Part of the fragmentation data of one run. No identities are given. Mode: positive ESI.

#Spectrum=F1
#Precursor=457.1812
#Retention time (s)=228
M/Z, I (%)
110.0705, 11
120.0826, 14
136.0734, 16
164.0698, 49
180.0996, 18
228.0797, 8
229.0709, 8
243.0860, 8
271.0778, 9
314.0860, 51
315.0896, 8
332.0970, 100
333.1033, 24
403.1335, 9
//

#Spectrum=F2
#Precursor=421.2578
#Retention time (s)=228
M/Z, I (%)
133.0828, 27
167.0869, 14
177.1126, 14
180.1000, 100
195.1112, 10
201.1194, 9
211.1360, 10
301.1521, 25
302.1525, 11
303.1670, 35
386.0659, 10
404.0858, 9
404.1261, 15
406.1483, 9
//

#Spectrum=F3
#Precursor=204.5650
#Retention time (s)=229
M/Z, I (%)
127.0366, 90
128.0418, 14
138.0263, 33
145.0260, 65
151.0343, 100
154.0448, 37
158.0335, 18
165.0341, 15
168.0371, 49
171.0397, 67
172.0478, 16
174.0499, 64
191.0506, 26
193.0678, 97
//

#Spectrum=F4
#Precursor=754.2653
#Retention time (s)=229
M/Z, I (%)
174.0500, 9
193.0691, 16
235.0787, 34
391.0926, 3
408.1242, 100
409.1277, 17
//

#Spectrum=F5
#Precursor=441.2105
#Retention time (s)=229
M/Z, I (%)
98.0604, 29
107.0521, 19
114.1036, 21
136.0722, 15
157.1066, 60
180.1037, 30
223.0733, 17
225.0896, 100
226.0960, 17
267.1051, 35
283.0946, 17
285.1077, 40
314.1547, 13
441.2127, 92
//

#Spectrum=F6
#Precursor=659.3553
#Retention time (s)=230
M/Z, I (%)
180.1021, 13
193.0681, 9
228.0970, 26
229.1519, 100
235.0774, 13
246.1099, 13
303.1682, 24
329.1623, 9
333.1347, 29
334.1463, 14
408.1265, 65
429.2694, 11
657.3118, 11
659.3513, 14
//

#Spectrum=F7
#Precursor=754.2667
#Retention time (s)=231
M/Z, I (%)
174.0513, 14
180.0981, 6
193.0716, 12
235.0791, 42
391.0880, 3
408.1227, 100
409.1250, 16
442.2722, 3
//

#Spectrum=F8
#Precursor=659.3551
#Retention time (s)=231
M/Z, I (%)
147.0707, 21
180.1027, 28
185.1284, 14
187.1098, 28
228.1000, 17
229.1254, 14
229.1511, 100
230.1564, 16
246.1058, 24
300.1544, 14
303.1693, 37
333.1418, 37
408.1236, 34
486.2288, 22
//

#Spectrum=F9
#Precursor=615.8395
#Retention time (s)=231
M/Z, I (%)
136.0735, 11
159.0769, 22
180.1022, 27
215.1363, 11
229.1549, 100
230.1559, 12
245.1127, 10
246.1010, 21
251.0975, 9
303.1686, 25
304.1692, 9
305.1858, 12
408.1207, 25
614.2911, 9
//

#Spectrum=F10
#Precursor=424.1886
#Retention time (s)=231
M/Z, I (%)
124.0763, 13
180.1013, 100
181.1055, 16
303.1702, 5
304.1694, 3
//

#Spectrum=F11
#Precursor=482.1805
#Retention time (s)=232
M/Z, I (%)
110.0704, 7
123.0430, 100
124.0749, 8
149.0578, 5
162.0515, 7
180.0644, 83
180.1009, 57
181.0676, 7
302.0968, 26
303.1031, 5
303.1634, 9
343.1637, 6
445.1421, 8
461.1449, 5
//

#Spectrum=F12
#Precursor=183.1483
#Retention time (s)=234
M/Z, I (%)
94.0699, 5
105.0465, 16
106.0653, 43
107.0744, 21
108.0453, 11
108.0790, 14
133.0393, 12
134.0477, 34
136.0739, 22
137.0158, 62
138.0063, 5
148.0115, 5
165.0146, 7
166.0197, 100
//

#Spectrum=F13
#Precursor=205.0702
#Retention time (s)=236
M/Z, I (%)
94.0631, 8
106.0662, 100
107.0729, 59
108.0797, 40
118.0548, 12
122.0604, 27
136.0736, 61
137.0179, 20
150.0235, 37
151.0242, 9
166.0219, 20
182.0787, 19
183.0903, 94
195.0887, 9
//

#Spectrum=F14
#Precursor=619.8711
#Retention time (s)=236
M/Z, I (%)
89.0619, 35
120.0806, 17
133.0850, 100
177.1102, 36
199.0896, 18
201.1207, 17
215.1389, 19
229.1554, 18
239.1457, 28
243.1201, 24
283.1718, 19
287.1427, 19
303.1684, 27
331.1677, 21
//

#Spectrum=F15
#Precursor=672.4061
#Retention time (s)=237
M/Z, I (%)
89.0575, 19
133.0848, 100
177.1104, 66
180.1012, 16
199.0982, 20
221.1359, 20
239.1477, 20
243.1191, 21
283.1734, 38
287.1481, 24
303.1713, 19
304.1700, 17
331.1713, 18
415.2490, 17
//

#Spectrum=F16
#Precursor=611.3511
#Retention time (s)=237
M/Z, I (%)
89.0596, 21
131.0718, 16
133.0859, 63
137.0589, 19
177.1122, 39
180.1001, 46
221.1348, 20
239.1485, 17
243.1236, 19
263.1349, 15
273.1424, 16
303.1657, 100
304.1711, 18
327.2006, 19
//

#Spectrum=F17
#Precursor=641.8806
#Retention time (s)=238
M/Z, I (%)
89.0599, 20
133.0849, 93
177.1099, 100
180.0997, 23
195.1209, 15
199.0907, 18
239.1418, 20
261.1257, 14
283.1711, 20
287.1522, 16
303.1635, 36
327.1956, 26
330.1377, 19
621.3147, 22
//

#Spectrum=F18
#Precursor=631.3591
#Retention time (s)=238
M/Z, I (%)
89.0589, 27
133.0865, 100
177.1116, 45
195.1218, 19
199.0917, 16
217.1021, 15
239.1507, 21
243.1183, 18
261.1268, 14
283.1728, 25
287.1487, 25
303.1689, 17
331.1737, 14
437.2354, 16
//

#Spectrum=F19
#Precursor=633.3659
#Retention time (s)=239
M/Z, I (%)
89.0617, 21
133.0861, 100
155.0686, 20
177.1117, 39
180.0953, 14
187.1064, 15
229.1494, 14
239.1476, 16
243.1220, 16
287.1484, 15
303.1655, 29
327.2014, 18
459.2811, 15
499.2609, 13
//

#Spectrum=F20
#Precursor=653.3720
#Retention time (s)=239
M/Z, I (%)
89.0605, 26
133.0853, 100
155.0688, 19
177.1121, 67
195.1196, 25
221.1379, 20
239.1464, 35
283.1720, 23
303.1683, 22
327.1989, 28
331.1693, 22
371.2250, 17
375.2005, 22
419.2222, 18
//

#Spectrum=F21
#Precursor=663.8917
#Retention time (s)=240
M/Z, I (%)
133.0853, 100
134.0879, 16
155.0704, 15
177.1109, 40
180.1022, 15
195.1185, 18
221.1362, 19
239.1489, 26
243.1202, 31
283.1725, 16
302.1021, 18
303.1636, 20
331.1734, 16
415.2445, 17
//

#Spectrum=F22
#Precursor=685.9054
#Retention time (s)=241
M/Z, I (%)
133.0851, 100
155.0711, 15
177.1110, 66
180.0968, 17
195.1246, 15
221.1367, 30
229.1586, 14
239.1478, 28
283.1773, 20
287.1471, 20
301.1643, 14
303.1676, 18
327.1964, 23
419.2273, 20
//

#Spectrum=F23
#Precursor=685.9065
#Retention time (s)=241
M/Z, I (%)
133.0847, 100
137.0602, 23
177.1123, 53
195.1170, 28
199.0955, 19
219.1204, 17
221.1331, 28
239.1487, 25
243.1202, 22
283.1726, 17
287.1476, 36
303.1639, 46
331.1721, 20
371.2219, 23
//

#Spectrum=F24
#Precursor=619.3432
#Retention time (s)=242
M/Z, I (%)
157.0958, 23
167.0808, 31
177.1041, 28
180.1008, 36
185.0914, 50
186.0905, 19
187.1049, 29
231.1654, 34
266.1472, 70
284.1571, 46
371.1666, 23
389.1843, 18
415.2521, 100
470.2326, 20
//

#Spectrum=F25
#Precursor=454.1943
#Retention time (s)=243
M/Z, I (%)
124.0736, 6
166.0890, 8
180.0999, 12
182.0812, 5
199.1814, 5
284.1100, 5
311.1012, 85
312.1061, 73
313.1118, 14
329.1102, 81
330.1165, 100
331.1227, 8
436.1886, 6
454.1933, 10
//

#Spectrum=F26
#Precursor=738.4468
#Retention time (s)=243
M/Z, I (%)
133.0850, 100
177.1108, 69
195.1261, 20
221.1348, 28
239.1481, 21
243.1247, 18
265.1658, 14
283.1765, 25
287.1497, 23
303.1714, 22
327.2034, 47
371.2252, 18
375.1978, 21
419.2299, 16
//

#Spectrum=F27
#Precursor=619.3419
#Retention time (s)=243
M/Z, I (%)
167.0804, 51
177.1016, 66
180.1015, 20
185.0897, 100
187.1081, 23
231.1702, 44
238.1544, 28
266.1463, 90
284.1570, 50
302.1624, 17
318.2012, 17
415.2546, 69
416.2541, 25
470.2409, 35
//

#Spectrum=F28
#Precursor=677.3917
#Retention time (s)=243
M/Z, I (%)
131.0729, 14
133.0848, 100
157.0841, 15
177.1102, 62
180.0990, 20
221.1362, 18
239.1469, 17
287.1443, 17
302.1528, 13
303.1657, 43
327.1980, 14
371.2234, 21
375.2005, 13
419.2378, 16
//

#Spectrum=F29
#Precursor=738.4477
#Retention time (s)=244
M/Z, I (%)
133.0856, 100
134.0905, 11
177.1114, 59
195.1224, 15
199.0948, 16
221.1341, 13
239.1442, 12
243.1210, 15
283.1733, 22
327.2000, 13
331.1685, 12
371.2232, 17
415.2498, 10
419.2286, 11
//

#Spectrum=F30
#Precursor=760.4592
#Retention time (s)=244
M/Z, I (%)
133.0860, 78
177.1119, 100
221.1380, 28
239.1479, 22
265.1661, 13
283.1734, 17
303.1684, 30
309.1930, 14
327.2000, 27
331.1715, 21
371.2265, 21
375.2003, 16
388.2482, 15
419.2193, 13
//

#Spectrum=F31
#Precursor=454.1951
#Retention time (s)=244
M/Z, I (%)
120.0821, 8
166.0850, 16
170.0665, 10
180.0990, 26
232.1042, 8
255.1159, 10
298.1445, 8
311.0982, 84
312.1089, 100
313.1118, 27
329.1093, 88
330.1161, 83
331.1235, 26
454.1898, 14
//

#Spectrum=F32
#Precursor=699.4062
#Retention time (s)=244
M/Z, I (%)
133.0847, 100
177.1112, 65
180.0985, 16
239.1459, 38
265.1658, 16
283.1704, 24
287.1472, 20
303.1674, 24
319.1551, 15
327.1967, 31
331.1709, 22
419.2235, 24
503.3009, 19
580.3559, 19
//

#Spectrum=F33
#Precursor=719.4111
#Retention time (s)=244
M/Z, I (%)
89.0602, 20
133.0855, 100
177.1117, 65
195.1201, 19
221.1389, 16
239.1470, 21
265.1626, 15
283.1735, 29
327.1993, 31
331.1734, 19
371.2254, 20
375.1986, 24
415.2496, 14
419.2231, 17
//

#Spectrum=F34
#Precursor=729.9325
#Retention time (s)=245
M/Z, I (%)
89.0596, 30
133.0855, 100
155.0673, 20
175.1022, 17
177.1093, 80
180.0980, 19
199.0949, 16
221.1351, 24
239.1479, 34
263.1404, 15
283.1738, 47
303.1732, 45
327.1976, 31
419.2241, 15
//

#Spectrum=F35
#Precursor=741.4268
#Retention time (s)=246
M/Z, I (%)
89.0589, 18
133.0851, 100
134.0895, 11
177.1112, 49
221.1369, 19
239.1481, 16
243.1202, 12
283.1731, 18
287.1495, 12
327.2007, 24
331.1732, 11
371.2267, 11
375.2026, 12
463.2502, 12
//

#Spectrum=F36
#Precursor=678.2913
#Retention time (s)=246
M/Z, I (%)
133.0853, 16
177.1114, 11
180.0989, 12
188.0720, 9
205.0971, 12
246.1178, 10
301.1494, 7
302.1494, 100
303.1608, 23
319.1662, 7
350.1328, 9
362.1563, 8
610.2543, 7
678.2958, 10
//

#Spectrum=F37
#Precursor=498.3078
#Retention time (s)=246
M/Z, I (%)
89.0611, 26
111.0478, 24
133.0856, 100
177.1134, 30
180.1032, 59
187.1036, 12
287.1468, 16
303.1662, 33
327.1936, 13
371.2261, 17
478.1526, 15
480.1650, 19
481.2635, 14
496.1622, 19
//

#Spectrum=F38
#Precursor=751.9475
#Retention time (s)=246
M/Z, I (%)
89.0588, 21
133.0852, 100
155.0678, 19
175.0955, 26
177.1107, 80
195.1205, 16
221.1342, 33
230.1110, 19
235.1015, 19
287.1476, 21
303.1675, 23
319.1670, 20
327.2014, 18
507.2729, 15
//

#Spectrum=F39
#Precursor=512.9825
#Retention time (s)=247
M/Z, I (%)
89.0602, 18
120.0790, 16
133.0862, 100
137.0610, 16
177.1100, 44
180.0989, 31
221.1399, 24
229.1554, 13
239.1467, 13
243.1212, 13
287.1485, 12
303.1670, 24
327.2036, 13
415.2495, 16
//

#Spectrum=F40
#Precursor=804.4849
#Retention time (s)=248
M/Z, I (%)
89.0601, 19
133.0860, 100
177.1101, 55
187.1048, 50
199.0955, 14
221.1349, 13
239.1462, 22
283.1710, 27
303.1665, 26
327.1985, 31
344.2212, 13
459.2751, 13
481.2549, 13
795.9718, 15
//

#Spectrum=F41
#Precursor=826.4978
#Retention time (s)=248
M/Z, I (%)
89.0620, 21
133.0848, 90
173.0891, 20
177.1094, 31
221.1338, 30
239.1521, 27
265.1635, 22
303.1639, 58
371.2283, 25
375.1954, 20
509.2340, 22
608.3032, 100
609.2988, 35
824.4062, 36
//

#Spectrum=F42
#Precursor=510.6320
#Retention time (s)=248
M/Z, I (%)
87.0443, 21
133.0854, 100
166.0885, 12
177.1097, 48
180.0992, 62
229.1526, 19
243.1227, 17
303.1697, 31
327.2063, 17
338.1621, 13
414.1013, 12
415.2459, 13
492.2786, 11
508.2386, 11
//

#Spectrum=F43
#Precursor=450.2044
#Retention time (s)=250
M/Z, I (%)
124.0754, 13
136.0750, 3
180.1008, 100
181.1083, 5
212.0750, 17
301.1558, 3
303.1711, 9
329.1119, 4
//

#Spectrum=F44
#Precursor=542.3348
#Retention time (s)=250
M/Z, I (%)
89.0598, 34
131.0695, 14
133.0857, 100
155.0685, 30
175.0922, 16
177.1089, 75
178.1142, 15
180.1021, 29
195.1203, 14
221.1347, 30
239.1463, 36
283.1696, 26
415.2476, 14
525.2852, 16
//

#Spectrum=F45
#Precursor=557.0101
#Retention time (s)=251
M/Z, I (%)
87.0464, 24
89.0606, 39
133.0867, 100
134.0857, 16
177.1110, 86
180.1018, 25
199.0964, 15
229.1538, 29
239.1469, 26
261.1298, 19
283.1759, 25
303.1677, 42
327.1972, 19
371.2268, 16
//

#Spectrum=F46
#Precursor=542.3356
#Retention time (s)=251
M/Z, I (%)
89.0584, 35
111.0457, 16
120.0821, 12
133.0860, 100
134.0854, 14
177.1133, 41
180.0997, 17
195.1236, 16
228.1281, 25
303.1649, 11
313.1501, 11
327.2024, 21
375.2046, 13
459.2812, 12
//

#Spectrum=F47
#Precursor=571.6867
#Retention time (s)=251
M/Z, I (%)
89.0617, 26
131.0712, 12
133.0863, 100
137.0592, 15
175.0934, 12
177.1109, 66
180.1021, 24
195.1267, 25
221.1342, 16
229.1536, 21
283.1751, 18
303.1640, 16
371.2247, 13
569.2958, 13
//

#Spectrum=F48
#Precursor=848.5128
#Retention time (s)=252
M/Z, I (%)
89.0601, 14
133.0842, 100
155.0702, 15
177.1107, 60
178.1189, 13
221.1401, 20
283.1721, 18
301.1469, 14
303.1690, 33
309.1880, 14
327.1935, 18
375.1939, 15
415.2520, 17
419.2155, 14
//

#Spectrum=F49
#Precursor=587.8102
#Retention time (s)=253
M/Z, I (%)
89.0599, 7
104.0516, 4
133.0848, 20
177.1113, 17
180.1001, 9
201.1238, 12
215.1374, 100
216.1415, 11
229.1153, 5
239.1462, 4
244.1302, 4
303.1677, 7
346.1742, 4
358.2086, 7
//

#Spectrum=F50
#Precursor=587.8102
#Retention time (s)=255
M/Z, I (%)
89.0596, 22
133.0848, 39
177.1089, 20
180.0999, 23
201.1189, 10
215.1362, 100
216.1389, 12
221.1351, 9
229.1514, 13
245.1258, 10
263.1395, 8
303.1653, 19
358.2131, 9
459.2776, 9
//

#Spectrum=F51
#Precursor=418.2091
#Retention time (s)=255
M/Z, I (%)
107.0727, 4
120.0807, 5
121.0815, 4
124.0746, 5
144.0779, 5
166.0857, 4
178.0842, 4
180.0988, 6
181.1040, 4
235.1218, 12
249.1321, 7
294.1319, 100
295.1385, 26
343.1619, 7
//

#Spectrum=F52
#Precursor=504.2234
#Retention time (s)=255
M/Z, I (%)
110.0706, 10
124.0758, 19
156.0559, 15
156.0803, 12
159.0931, 12
162.0574, 10
180.0998, 98
202.0636, 100
203.0645, 16
232.0894, 12
301.1498, 12
302.1520, 13
303.1636, 16
343.1628, 11
//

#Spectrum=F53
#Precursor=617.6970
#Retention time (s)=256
M/Z, I (%)
89.0591, 49
99.0463, 17
133.0856, 100
157.0840, 19
177.1122, 43
180.1003, 43
217.1009, 19
229.1537, 18
239.1491, 19
243.1244, 18
301.1494, 21
303.1647, 34
327.1972, 21
464.2123, 19
//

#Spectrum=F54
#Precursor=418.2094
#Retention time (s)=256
M/Z, I (%)
120.0791, 8
174.0537, 4
235.1221, 13
236.1230, 4
249.1358, 12
279.1117, 4
294.1326, 100
295.1370, 24
//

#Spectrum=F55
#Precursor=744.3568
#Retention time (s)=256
M/Z, I (%)
180.0999, 97
181.1031, 8
301.1490, 5
303.1664, 100
304.1692, 21
317.1084, 12
318.1097, 6
442.1916, 13
744.3459, 3
//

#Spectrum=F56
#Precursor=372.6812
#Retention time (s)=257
M/Z, I (%)
124.0734, 12
138.0896, 16
180.1008, 100
181.1030, 14
208.0951, 6
220.0583, 7
281.0889, 7
294.1377, 6
299.0981, 34
300.0981, 5
303.1685, 6
317.1085, 65
318.1139, 8
356.1405, 8
//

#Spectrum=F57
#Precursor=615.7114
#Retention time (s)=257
M/Z, I (%)
133.0857, 100
173.0840, 10
177.1105, 26
180.1006, 27
189.1274, 11
221.1379, 11
239.1467, 11
283.1744, 13
301.1577, 11
303.1696, 26
409.1635, 10
503.3017, 12
569.3063, 13
599.5359, 9
//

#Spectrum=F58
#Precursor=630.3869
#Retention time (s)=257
M/Z, I (%)
89.0602, 41
133.0846, 100
177.1119, 44
180.0980, 52
221.1374, 25
287.1455, 16
303.1648, 39
327.1958, 22
371.2231, 19
415.2547, 19
419.2248, 21
508.1948, 67
509.2129, 63
583.1653, 19
//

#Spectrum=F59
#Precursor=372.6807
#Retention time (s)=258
M/Z, I (%)
120.0812, 5
124.0773, 18
135.0511, 4
138.0886, 21
180.1007, 100
181.1045, 16
220.0522, 5
281.0871, 6
299.0980, 34
300.0984, 9
303.1645, 14
317.1095, 81
318.1149, 9
356.1425, 5
//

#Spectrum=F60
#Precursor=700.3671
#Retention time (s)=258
M/Z, I (%)
180.1005, 100
181.1026, 7
229.1540, 5
273.1248, 14
301.1465, 7
303.1682, 80
304.1704, 14
398.2011, 17
400.2128, 5
450.1664, 26
451.1688, 9
452.1595, 5
573.2399, 14
698.3147, 31
//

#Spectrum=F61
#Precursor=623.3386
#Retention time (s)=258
M/Z, I (%)
180.1037, 37
301.1501, 20
303.1638, 16
343.1619, 47
344.1649, 26
373.1704, 57
374.1707, 28
464.2140, 33
465.2226, 27
466.2303, 100
467.2367, 77
468.2409, 59
500.2314, 16
591.3093, 33
//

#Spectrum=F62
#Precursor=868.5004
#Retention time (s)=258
M/Z, I (%)
116.0711, 6
133.0863, 11
141.0528, 5
155.0670, 6
173.0773, 5
177.1065, 6
180.0999, 19
186.1201, 7
229.1542, 5
303.1646, 17
327.1940, 6
442.1911, 5
866.4849, 14
868.5015, 100
//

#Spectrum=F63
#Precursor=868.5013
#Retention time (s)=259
M/Z, I (%)
133.0840, 10
155.0689, 4
177.1127, 5
249.1242, 3
283.1711, 7
287.1503, 3
303.1618, 4
304.1727, 4
327.2079, 3
371.2287, 3
415.2537, 3
593.3210, 3
703.2338, 3
868.5049, 100
//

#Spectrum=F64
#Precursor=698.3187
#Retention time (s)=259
M/Z, I (%)
99.0478, 9
133.0866, 14
136.0754, 12
180.1008, 100
273.1119, 13
301.1489, 14
303.1691, 46
304.1666, 14
398.2024, 8
450.1689, 40
451.1672, 16
574.2376, 8
575.2422, 9
698.3188, 29
//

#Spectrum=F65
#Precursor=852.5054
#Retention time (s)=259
M/Z, I (%)
89.0605, 4
116.0726, 4
133.0887, 9
136.0754, 4
155.0762, 4
166.0857, 6
177.1105, 8
180.1034, 8
260.0993, 4
303.1696, 8
371.2230, 6
729.2565, 4
850.5014, 7
852.5043, 100
//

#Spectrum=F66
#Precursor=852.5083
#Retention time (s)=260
M/Z, I (%)
111.0399, 2
155.0689, 3
177.0544, 2
187.1471, 3
213.1209, 2
215.1419, 2
303.1711, 5
327.1910, 1
371.2292, 2
424.2418, 2
536.2056, 2
583.2461, 1
729.2665, 2
852.5077, 100
//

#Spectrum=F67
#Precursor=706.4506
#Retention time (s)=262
M/Z, I (%)
124.0753, 3
133.0860, 3
166.0860, 3
180.1000, 11
231.0994, 3
243.1345, 2
301.1588, 2
303.1694, 5
375.1862, 2
413.1904, 2
429.1530, 3
598.2523, 2
704.4291, 4
706.4521, 100
//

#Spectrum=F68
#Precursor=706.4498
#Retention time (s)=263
M/Z, I (%)
120.0806, 5
133.0846, 4
180.1001, 17
188.0677, 3
227.1720, 4
229.1490, 4
303.1674, 6
343.1696, 5
398.1869, 4
426.2463, 4
429.1645, 5
591.3266, 6
704.4384, 8
706.4529, 100
//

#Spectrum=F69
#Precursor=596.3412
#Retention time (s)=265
M/Z, I (%)
343.1626, 44
344.1682, 100
345.1707, 53
346.1738, 9
468.2441, 14
469.2501, 15
470.2570, 7
593.3263, 21
594.3314, 14
//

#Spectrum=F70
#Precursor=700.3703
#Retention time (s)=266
M/Z, I (%)
124.0731, 3
180.0996, 100
181.1031, 10
273.1199, 19
274.1196, 4
301.1509, 3
303.1656, 69
304.1639, 11
368.1268, 3
398.2017, 15
400.2133, 4
//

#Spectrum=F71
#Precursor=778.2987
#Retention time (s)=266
M/Z, I (%)
155.0705, 18
166.0859, 14
180.0977, 32
200.1340, 10
301.1465, 12
303.1685, 13
317.1038, 10
388.1074, 9
441.1317, 8
476.1319, 100
477.1397, 27
478.1370, 8
516.1663, 12
640.2120, 15
//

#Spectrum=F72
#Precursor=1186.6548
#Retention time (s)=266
M/Z, I (%)
591.3109, 100
592.3150, 80
593.3209, 30
594.3186, 7
//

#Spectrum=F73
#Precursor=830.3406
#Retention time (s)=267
M/Z, I (%)
166.0837, 11
180.1018, 67
187.0994, 9
229.1542, 10
303.1687, 100
304.1728, 11
396.1017, 9
403.1053, 13
437.1575, 10
470.2346, 8
528.1818, 15
529.1843, 11
591.3231, 9
769.3353, 9
//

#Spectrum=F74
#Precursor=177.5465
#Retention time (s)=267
M/Z, I (%)
96.0023, 5
106.0636, 27
107.0536, 6
107.0726, 26
108.0809, 12
118.0535, 15
119.0583, 6
122.0591, 5
123.0133, 4
136.0735, 35
137.0780, 5
150.0231, 100
151.0236, 8
152.0189, 6
//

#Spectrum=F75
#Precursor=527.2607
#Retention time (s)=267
M/Z, I (%)
120.0802, 12
130.0647, 41
131.0675, 15
149.0932, 8
180.1012, 17
217.0777, 12
235.1046, 9
261.1147, 13
273.1210, 100
274.1245, 15
275.1326, 12
343.1641, 9
398.1978, 8
484.1935, 11
//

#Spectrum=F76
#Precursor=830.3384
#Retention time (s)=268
M/Z, I (%)
120.0800, 8
161.1362, 9
167.0877, 8
180.0987, 43
181.1075, 9
263.1541, 9
303.1665, 100
304.1680, 26
305.1738, 12
343.1559, 8
403.0892, 29
479.1637, 9
528.1700, 14
530.1895, 10
//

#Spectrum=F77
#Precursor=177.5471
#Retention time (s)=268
M/Z, I (%)
92.0494, 4
106.0651, 18
107.0723, 31
108.0773, 10
118.0517, 11
122.0588, 9
123.0124, 10
136.0751, 34
149.0132, 3
150.0238, 100
151.0257, 12
152.0250, 4
//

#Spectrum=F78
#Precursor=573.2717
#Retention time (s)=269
M/Z, I (%)
84.0817, 3
130.0663, 10
180.1006, 100
181.1040, 13
206.0866, 4
235.1102, 4
294.1414, 5
303.1687, 30
304.1717, 9
308.1415, 12
309.1438, 3
317.1109, 17
343.1648, 6
438.2008, 4
//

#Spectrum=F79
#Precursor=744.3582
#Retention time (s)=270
M/Z, I (%)
180.1004, 100
181.1032, 12
303.1678, 88
304.1709, 15
317.1109, 24
318.1135, 5
442.1931, 13
//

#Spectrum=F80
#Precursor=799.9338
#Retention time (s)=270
M/Z, I (%)
86.0969, 3
175.1185, 3
217.1169, 100
218.1174, 11
229.1155, 3
288.1527, 12
303.1683, 7
399.2171, 4
470.2617, 7
799.9283, 5
//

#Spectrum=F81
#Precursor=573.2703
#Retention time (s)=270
M/Z, I (%)
124.0762, 14
130.0633, 22
166.0874, 11
180.1009, 100
227.1674, 10
294.1270, 11
298.1418, 22
299.1005, 22
303.1689, 39
306.1251, 14
308.1424, 39
317.1099, 78
318.1170, 11
343.1621, 11
//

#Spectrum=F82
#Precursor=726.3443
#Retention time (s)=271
M/Z, I (%)
181.1026, 4
303.1624, 4
430.3306, 25
431.3303, 8
461.1747, 3
478.1948, 100
479.1997, 26
480.2016, 6
585.2645, 3
601.2655, 6
602.2679, 7
603.2791, 5
724.3264, 10
726.3466, 49
//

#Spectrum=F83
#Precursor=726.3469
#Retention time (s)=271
M/Z, I (%)
180.1003, 7
301.1475, 4
303.1656, 3
430.3271, 8
478.1946, 100
479.1982, 28
601.2582, 9
602.2703, 6
603.2670, 4
724.3387, 7
726.3442, 34
//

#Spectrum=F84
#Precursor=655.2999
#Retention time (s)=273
M/Z, I (%)
180.0982, 16
299.1363, 14
301.1532, 46
345.1418, 29
357.1430, 12
358.1509, 56
359.1588, 100
360.1670, 13
464.2169, 11
468.2125, 24
482.2314, 32
530.2474, 13
605.2984, 14
623.2963, 19
//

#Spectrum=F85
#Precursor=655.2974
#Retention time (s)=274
M/Z, I (%)
180.1009, 10
301.1530, 10
329.1477, 5
330.1540, 9
331.1622, 6
345.1420, 20
346.1476, 5
357.1422, 10
358.1499, 55
359.1575, 100
360.1603, 16
468.2088, 10
482.2272, 37
483.2289, 10
//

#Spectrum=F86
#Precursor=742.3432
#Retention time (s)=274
M/Z, I (%)
180.1004, 88
301.1528, 17
303.1676, 93
304.1704, 16
317.1109, 29
464.2188, 25
465.2219, 25
466.2304, 18
493.1860, 15
494.1884, 100
495.1891, 26
589.3001, 41
617.2568, 81
618.2661, 24
//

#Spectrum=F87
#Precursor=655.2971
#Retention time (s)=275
M/Z, I (%)
180.1005, 8
299.1367, 7
301.1566, 13
330.1542, 8
331.1605, 6
345.1424, 26
357.1439, 12
358.1487, 59
359.1576, 100
360.1598, 22
468.2080, 13
482.2259, 38
483.2295, 8
623.3014, 6
//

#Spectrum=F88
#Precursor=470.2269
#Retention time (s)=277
M/Z, I (%)
122.0709, 7
162.0930, 4
166.0856, 6
180.0997, 11
255.1115, 4
327.1328, 4
343.1652, 4
344.1563, 5
345.1418, 100
346.1431, 23
347.1032, 23
347.1460, 4
348.1029, 5
386.0723, 5
//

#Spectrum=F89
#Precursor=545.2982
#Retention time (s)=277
M/Z, I (%)
177.0556, 9
180.1002, 19
189.0515, 23
271.1438, 22
274.1418, 39
293.1302, 9
294.1344, 10
297.1573, 17
298.1650, 28
343.1620, 10
419.2206, 21
420.2271, 15
421.2325, 100
422.2434, 25
//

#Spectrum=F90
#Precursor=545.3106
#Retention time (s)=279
M/Z, I (%)
86.0938, 13
180.0983, 24
189.0539, 52
240.1097, 15
271.1440, 47
274.1430, 83
297.1602, 39
298.1666, 28
343.1645, 19
406.2136, 28
419.2179, 43
420.2246, 22
421.2345, 100
422.2385, 36
//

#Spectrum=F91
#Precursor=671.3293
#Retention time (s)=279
M/Z, I (%)
89.0623, 10
133.0844, 14
177.1085, 10
180.1008, 25
236.0885, 16
301.1534, 100
302.1576, 18
303.1668, 17
333.1435, 8
338.1246, 13
384.2305, 9
431.1795, 16
546.2374, 19
547.2656, 12
//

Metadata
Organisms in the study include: Homo sapiens, Bacteria
Instrument: Orbitrap Fusion
Preparation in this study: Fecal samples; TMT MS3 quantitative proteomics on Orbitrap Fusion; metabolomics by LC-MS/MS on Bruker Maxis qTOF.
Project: UC Severity Multiomics MSV000082094
Tags: Ulcerative Colitis, Metaproteomics, Quantitative Proteomics
